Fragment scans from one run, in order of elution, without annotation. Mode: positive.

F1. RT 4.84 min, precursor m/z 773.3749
- strong [above 15% of base peak]: 119.0867, 133.0644, 175.0154, 331.1306, 332.1319, 387.1925, 388.1982, 437.1891
- weak [below 15%]: 263.1142, 320.1093, 333.1326, 372.1801, 389.1986, 752.9350

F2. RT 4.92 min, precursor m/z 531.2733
- strong [above 15% of base peak]: 119.0858
- weak [below 15%]: 91.0536, 107.0846, 111.0441, 117.0697, 118.0856, 120.0888, 129.0549, 133.0647, 134.0676, 135.0800, 157.1005, 263.1269, 264.1304

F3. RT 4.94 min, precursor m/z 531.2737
- strong [above 15% of base peak]: 119.0855, 133.0641
- weak [below 15%]: 91.0535, 105.0681, 107.0853, 111.0443, 117.0698, 118.0847, 120.0890, 129.0536, 135.0798, 136.0823, 263.1279, 264.1289

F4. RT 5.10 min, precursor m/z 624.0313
- strong [above 15% of base peak]: 622.0287
- weak [below 15%]: 289.9412, 331.9518, 351.9570, 393.9698, 413.9755, 415.9715, 455.9854, 475.9912, 477.9883, 540.0044, 541.0071, 558.0148, 624.0306

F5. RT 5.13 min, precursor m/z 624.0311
- strong [above 15% of base peak]: 622.0285
- weak [below 15%]: 269.9356, 289.9427, 331.9526, 393.9691, 413.9741, 415.9707, 455.9859, 475.9921, 477.9872, 540.0043, 541.0050, 558.0139, 624.0309

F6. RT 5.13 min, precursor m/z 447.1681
- strong [above 15% of base peak]: 149.0306, 161.0378, 241.0028, 259.0102, 335.0425, 391.1047, 392.1070, 447.1642
- weak [below 15%]: 169.0887, 250.9991, 294.9939, 313.1273, 344.8860, 377.8151

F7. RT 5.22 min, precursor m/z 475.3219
- strong [above 15% of base peak]: 267.0526, 311.2552, 335.2599, 336.2619, 475.3228
- weak [below 15%]: 125.9953, 161.0472, 161.0977, 173.0208, 181.0137, 274.9681, 387.2386, 415.0152, 433.2218

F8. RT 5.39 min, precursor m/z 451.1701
- strong [above 15% of base peak]: 311.2563, 451.1690
- weak [below 15%]: 129.9438, 144.0594, 166.0653, 179.1015, 184.0727, 188.0093, 233.1562, 280.2553, 303.1034, 312.2636, 321.1307, 423.7228

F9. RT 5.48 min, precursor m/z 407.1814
- strong [above 15% of base peak]: 407.1812
- weak [below 15%]: 104.1043, 165.0882, 179.0173, 181.0182, 184.0730, 213.2029, 215.0295, 229.9380, 255.2802, 285.1099, 297.9930, 303.1069, 319.1939

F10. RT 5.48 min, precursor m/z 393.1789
- strong [above 15% of base peak]: 393.1789
- weak [below 15%]: 125.1000, 128.9545, 133.0658, 146.1041, 162.0984, 172.1291, 217.9278, 240.0988, 258.9776, 277.9924, 281.1232, 374.0268, 391.2507

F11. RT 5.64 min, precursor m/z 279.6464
- strong [above 15% of base peak]: 104.1060, 112.9899, 118.9200, 124.9988, 136.9297, 154.9429, 162.9448, 180.9573, 184.0722
- weak [below 15%]: 166.0630, 185.0777, 192.9600, 210.9676, 228.9784

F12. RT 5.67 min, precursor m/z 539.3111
- strong [above 15% of base peak]: 104.1066, 146.9806, 184.0720, 337.2714, 483.2451, 502.3324
- weak [below 15%]: 105.1093, 144.0857, 261.0483, 338.1993, 449.8072, 474.1951, 484.2452, 503.1842

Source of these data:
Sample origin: Homo sapiens
Instrument: maXis
Material: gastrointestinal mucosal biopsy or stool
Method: organic extract, maXis
Title: Human dataset
Tags: Human, Gastrointestinal tract
